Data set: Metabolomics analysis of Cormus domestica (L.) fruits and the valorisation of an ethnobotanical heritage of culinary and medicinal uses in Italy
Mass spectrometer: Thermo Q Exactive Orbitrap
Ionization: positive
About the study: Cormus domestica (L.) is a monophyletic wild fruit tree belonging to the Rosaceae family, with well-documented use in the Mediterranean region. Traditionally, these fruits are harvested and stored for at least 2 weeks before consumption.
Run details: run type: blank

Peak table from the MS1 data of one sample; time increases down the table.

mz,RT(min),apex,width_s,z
257.1743,9.35,3.0e5,2,-
141.9583,9.36,1.4e6,1,-
222.1824,9.36,6.7e5,3,-
162.0992,9.36,3.8e5,4,-
283.1877,9.36,4.9e5,4,-
220.1118,9.36,4.6e5,4,-
307.1877,9.36,3.9e5,4,-
286.3101,9.36,3.6e5,2,-
96.0442,9.36,3.0e5,40,-
149.0182,9.37,4.2e5,6,-
116.9899,9.37,3.5e5,8,-
347.2189,9.37,4.7e5,4,-
278.2111,9.37,4.3e5,2,-
135.9997,9.37,2.6e5,9,-
294.2403,9.37,2.5e5,2,-
312.2530,9.38,1.9e6,3,1
305.1507,9.38,1.7e6,3,1
177.1271,9.38,1.3e6,3,-
349.1406,9.38,9.6e5,3,1
175.1115,9.38,8.7e5,3,-
298.2373,9.38,7.5e5,3,-
351.1476,9.38,4.0e5,2,-
233.2108,9.38,3.4e5,3,-
133.0646,9.38,3.3e5,20,-
325.2359,9.38,3.1e5,5,-
255.1926,9.38,1.6e6,4,-
284.2217,9.38,1.4e6,2,-
193.1223,9.38,8.3e5,3,-
357.1645,9.38,2.7e5,2,-
165.9873,9.38,2.7e5,11,-
345.1934,9.38,2.7e5,1,-
177.9805,9.39,2.0e6,27,-
251.2001,9.39,9.1e5,3,-
273.1822,9.39,1.5e6,3,1
207.1741,9.39,3.8e5,40,-
255.2428,9.40,1.8e6,3,1
277.2247,9.40,8.2e5,2,-
137.0595,9.40,8.6e5,6,-
282.1754,9.40,3.4e5,4,-
116.9823,9.40,2.9e5,3,-
292.2246,9.40,2.8e5,2,-
312.2298,9.41,2.5e5,1,-
251.1639,9.41,1.5e6,3,-
139.9878,9.41,2.7e5,12,-
141.9583,9.42,1.3e6,2,-
214.2162,9.42,3.9e5,2,-
382.2643,9.42,3.6e5,4,-
209.1897,9.43,3.1e5,17,-
253.1769,9.43,6.5e5,4,-
299.2190,9.43,4.0e5,4,-
371.2763,9.43,2.7e5,8,-
250.1879,9.44,1.8e6,3,-
135.0802,9.44,9.1e5,3,-
191.1428,9.44,8.5e5,3,-
310.2005,9.44,6.0e5,2,-
121.0282,9.44,4.4e5,3,-
407.2033,9.44,4.3e5,2,-
195.1015,9.44,4.0e5,4,-
338.2321,9.44,2.1e6,3,1
141.9583,9.44,1.3e6,3,-
369.1280,9.44,9.4e5,2,-
363.1109,9.44,9.4e5,3,-
223.0961,9.44,6.9e5,3,-
160.1243,9.44,4.3e5,2,-
387.0775,9.44,4.1e5,2,-
118.0773,9.44,4.0e5,2,-
207.1381,9.44,3.3e5,2,-
160.1200,9.44,3.1e5,2,-
395.1376,9.44,3.1e5,2,-
75.2841,9.44,2.9e5,2,-
239.1993,9.44,2.8e5,25,-
269.2472,9.45,1.5e6,3,1
352.2476,9.45,4.7e5,2,-
153.0700,9.45,4.2e5,177,-
128.0703,9.45,2.6e5,4,-
365.2293,9.45,5.3e5,11,-
195.1741,9.45,2.9e5,29,-
397.2556,9.45,2.6e5,3,-
321.2397,9.46,3.1e5,33,-
112.0391,9.46,2.5e5,4,-
350.2537,9.46,4.0e5,27,-
237.2209,9.46,3.6e5,11,-
319.0783,9.46,3.4e5,13,-
173.1169,9.46,3.0e5,29,-
188.1643,9.46,3.0e5,13,-
169.0861,9.46,2.9e5,23,-
158.1174,9.46,2.8e5,6,-
292.1979,9.46,2.7e5,15,-
121.1010,9.46,2.7e5,2,-
299.2576,9.46,2.6e5,3,-
211.1089,9.47,7.4e5,4,-
281.2086,9.47,3.4e5,36,-
351.0990,9.48,1.1e6,3,-
358.2006,9.48,3.7e5,2,-
91.0540,9.48,3.4e5,2,-
326.2451,9.48,1.6e6,3,-
98.9839,9.48,1.4e6,3,-
312.2296,9.48,7.5e5,3,-
340.2607,9.48,6.2e5,3,-
131.0102,9.48,2.6e5,2,-
